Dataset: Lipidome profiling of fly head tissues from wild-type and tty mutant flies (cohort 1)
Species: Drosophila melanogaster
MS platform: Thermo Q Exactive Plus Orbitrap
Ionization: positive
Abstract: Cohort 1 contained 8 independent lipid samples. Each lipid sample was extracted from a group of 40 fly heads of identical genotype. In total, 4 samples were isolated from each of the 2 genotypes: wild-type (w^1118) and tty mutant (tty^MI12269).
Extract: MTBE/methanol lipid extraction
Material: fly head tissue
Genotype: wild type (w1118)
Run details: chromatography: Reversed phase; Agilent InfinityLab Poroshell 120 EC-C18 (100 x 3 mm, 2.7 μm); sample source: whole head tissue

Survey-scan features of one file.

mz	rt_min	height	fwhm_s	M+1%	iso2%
789.547	14.33	1.9e5	11	69	-
329.005	14.33	1.6e5	12	-	-
602.522	14.33	1.6e5	8	-	-
780.635	14.33	1.3e5	9	-	-
812.617	14.33	1.2e5	5	-	-
592.547	14.33	1.1e5	5	-	-
421.440	14.33	1.0e5	8	-	-
567.573	14.33	8.2e4	8	-	-
642.593	14.33	7.4e4	5	-	-
667.691	14.33	7.3e4	6	-	-
435.456	14.33	6.7e4	3	-	-
619.530	14.34	2.1e5	8	-	-
612.592	14.34	1.8e5	13	39	-
631.470	14.34	1.3e5	10	-	-
764.519	14.34	1.0e5	12	-	-
688.548	14.34	9.8e4	6	-	-
679.571	14.34	6.2e4	8	-	-
365.136	14.35	8.1e4	7	-	-
793.613	14.35	7.4e4	8	-	-
648.557	14.36	8.4e4	4	-	-
389.346	14.36	6.5e4	3	-	-
664.587	14.37	2.5e5	10	45	-
338.277	14.37	1.7e5	11	-	-
607.591	14.37	1.5e5	7	-	-
620.533	14.37	1.4e5	9	-	-
528.463	14.37	1.1e5	12	-	-
655.491	14.37	1.0e5	10	-	-
640.551	14.37	1.0e5	4	-	-
739.510	14.37	9.2e4	26	-	-
346.333	14.37	8.1e4	4	-	-
719.596	14.38	1.6e5	12	-	-
786.528	14.38	1.3e5	11	-	-
699.596	14.38	9.5e4	12	-	-
706.634	14.38	8.5e4	10	-	-
781.556	14.38	7.0e4	13	-	-
331.002	14.38	6.2e4	4	-	-
582.583	14.39	1.2e5	12	-	-
630.409	14.40	1.3e5	8	-	-
991.792	14.40	8.7e4	8	-	-
604.539	14.40	8.4e4	3	-	-
614.526	14.40	7.0e4	9	-	-
720.591	14.40	2.1e5	12	46	-
591.542	14.40	9.8e4	3	-	-
846.714	14.40	9.1e4	11	-	-
800.653	14.41	2.4e5	10	-	-
678.567	14.41	1.4e5	10	-	-
956.577	14.41	1.2e5	10	-	-
725.612	14.41	7.8e4	13	-	-
644.609	14.41	6.9e4	3	-	-
982.783	14.41	6.9e4	5	-	-
383.204	14.42	3.8e5	55	-	-
652.540	14.42	2.7e5	11	-	-
626.561	14.42	1.9e5	8	-	-
966.789	14.42	1.7e5	7	62	-
578.578	14.42	1.7e5	7	35	-
639.565	14.42	1.5e5	8	-	-
784.666	14.42	1.1e5	6	-	-
618.590	14.42	1.0e5	8	-	-
806.649	14.42	8.2e4	16	-	-
597.592	14.42	7.9e4	8	-	-
447.915	14.42	6.8e4	3	-	-
681.687	14.43	2.6e5	9	-	-
747.638	14.43	1.7e5	10	-	-
617.569	14.43	1.5e5	12	-	-
742.619	14.43	1.3e5	9	64	-
782.594	14.43	1.0e5	9	-	-
990.789	14.43	9.2e4	10	-	-
435.456	14.43	8.8e4	6	-	-
434.883	14.43	7.6e4	10	-	-
700.608	14.44	1.0e5	8	-	-
762.618	14.44	9.9e4	8	-	-
425.362	14.45	1.2e5	26	-	-
591.497	14.45	1.1e5	10	-	-
712.609	14.46	1.8e5	11	-	-
670.562	14.46	1.6e5	11	-	-
588.572	14.46	7.0e4	5	-	-
698.536	14.46	5.4e5	10	59	-
738.624	14.46	3.3e5	10	42	-
859.726	14.46	2.9e5	9	54	-
616.566	14.46	1.9e5	9	-	-
768.634	14.46	1.8e5	12	-	-
992.804	14.46	1.6e5	12	-	-
796.582	14.46	1.1e5	9	-	-
694.585	14.46	1.1e5	12	-	-
384.207	14.46	9.8e4	39	-	-
620.597	14.46	9.3e4	10	-	-
407.425	14.46	9.1e4	13	-	-
617.559	14.46	6.3e4	6	-	-
464.374	14.46	6.1e4	11	-	-
638.536	14.47	6.9e5	13	43	-
756.635	14.47	6.5e5	12	47	-
780.587	14.47	6.2e5	10	45	-
551.504	14.47	5.4e5	8	40	-
556.603	14.47	2.4e5	9	40	-
764.639	14.47	2.4e5	19	-	-
695.702	14.47	2.2e5	9	46	-
724.609	14.47	1.8e5	10	-	-
845.710	14.47	1.8e5	10	-	-
866.745	14.47	1.6e5	8	81	-
617.587	14.47	1.6e5	11	-	-
514.483	14.47	7.7e4	4	-	-
367.394	14.47	6.6e4	6	-	-
682.634	14.48	5.6e5	12	-	-
842.663	14.48	3.2e5	11	52	-
633.486	14.48	2.3e5	4	-	-
707.597	14.48	1.8e5	8	-	-
686.536	14.48	1.5e5	4	-	-
956.768	14.48	1.4e5	7	-	-
930.752	14.48	1.4e5	6	84	-
728.640	14.48	1.2e5	9	-	-
801.656	14.48	1.2e5	12	-	-
590.523	14.48	1.0e5	13	-	-
365.320	14.48	9.7e4	10	-	-
629.512	14.48	8.5e4	14	-	-
399.347	14.48	8.2e4	4	-	-
507.514	14.48	8.1e4	5	-	-
356.279	14.48	7.4e4	11	-	-
618.571	14.48	6.9e4	6	-	-
751.628	14.48	6.5e4	8	-	-
734.627	14.48	5.9e4	5	-	-
800.616	14.49	5.1e5	11	49	-
772.274	14.49	5.0e5	7	69	56
696.650	14.49	2.8e5	13	58	-
325.274	14.49	2.7e5	5	-	-
676.551	14.49	2.6e5	10	-	-
597.537	14.49	1.9e5	5	-	-
569.514	14.49	1.6e5	9	-	-
682.690	14.49	1.2e5	11	-	-
542.587	14.49	1.0e5	10	-	-
692.524	14.49	9.7e4	2	-	-
379.336	14.49	9.7e4	11	-	-
650.005	14.49	9.3e4	15	-	-
493.498	14.49	8.7e4	14	-	-
724.551	14.49	8.5e4	10	-	-
670.598	14.49	8.4e4	10	-	-
612.074	14.49	6.5e4	3	-	-
597.602	14.50	2.9e5	11	-	-
789.898	14.50	1.2e5	14	-	-
656.563	14.50	1.1e5	11	-	-
748.640	14.50	1.1e5	9	-	-
794.650	14.50	1.0e5	17	-	-
341.296	14.50	1.0e5	10	-	-
669.622	14.50	9.9e4	8	-	-
400.254	14.50	8.7e4	10	-	-
361.184	14.50	7.6e4	11	-	-
713.613	14.50	7.0e4	11	-	-
444.405	14.50	6.8e4	8	-	-
682.599	14.52	1.3e5	11	-	-
327.253	14.52	8.0e4	6	-	-
601.560	14.53	3.4e5	11	-	-
683.638	14.53	2.6e5	11	-	-
696.578	14.53	2.4e5	12	69	-
740.582	14.53	9.9e4	9	-	-
538.556	14.53	9.9e4	16	-	-
598.605	14.53	8.5e4	8	-	-
365.136	14.53	7.9e4	4	-	-
667.562	14.53	6.4e4	5	-	-
596.598	14.53	7.1e5	11	-	-
710.630	14.53	4.5e5	15	-	-
631.491	14.53	3.5e5	10	40	-
785.625	14.53	2.1e5	11	-	-
788.894	14.53	2.0e5	10	-	-
644.530	14.53	1.3e5	10	-	-
677.554	14.53	1.3e5	11	-	-
593.457	14.53	1.1e5	6	-	-
647.465	14.53	8.7e4	4	-	-
326.277	14.53	6.3e4	3	-	-
969.808	14.54	1.3e5	6	-	-
910.256	14.55	1.9e5	10	50	-
656.573	14.56	6.6e4	5	-	-
711.633	14.57	2.0e5	10	-	-
809.670	14.57	1.5e5	16	-	-
719.596	14.57	1.0e5	4	-	-
982.784	14.58	1.3e5	15	82	-
819.693	14.58	8.5e4	4	-	-
674.535	14.58	8.2e4	3	-	-
535.545	14.58	7.1e4	4	-	-
722.666	14.58	6.3e4	5	-	-
696.614	14.59	5.9e5	11	56	-
909.257	14.59	4.1e5	10	-	-
536.166	14.59	7.4e4	4	-	-
614.536	14.59	6.6e5	9	-	-
603.535	14.59	5.0e5	10	45	-
784.621	14.59	4.2e5	10	-	-
666.603	14.59	3.9e5	12	51	-
783.654	14.59	3.8e5	12	-	-
650.572	14.59	3.5e5	13	40	-
643.527	14.59	3.3e5	9	-	-
327.289	14.59	3.3e5	11	22	-
748.479	14.59	2.7e5	10	-	-
547.472	14.59	2.6e5	30	-	-
727.628	14.59	2.2e5	17	-	-
621.545	14.59	2.1e5	12	46	-
607.530	14.59	1.9e5	12	-	-
565.519	14.59	1.8e5	6	-	-
608.598	14.59	1.8e5	10	45	-
763.630	14.59	1.8e5	9	-	-
353.269	14.59	1.7e5	10	-	-
657.507	14.59	1.7e5	10	-	-
968.804	14.59	1.5e5	9	-	-
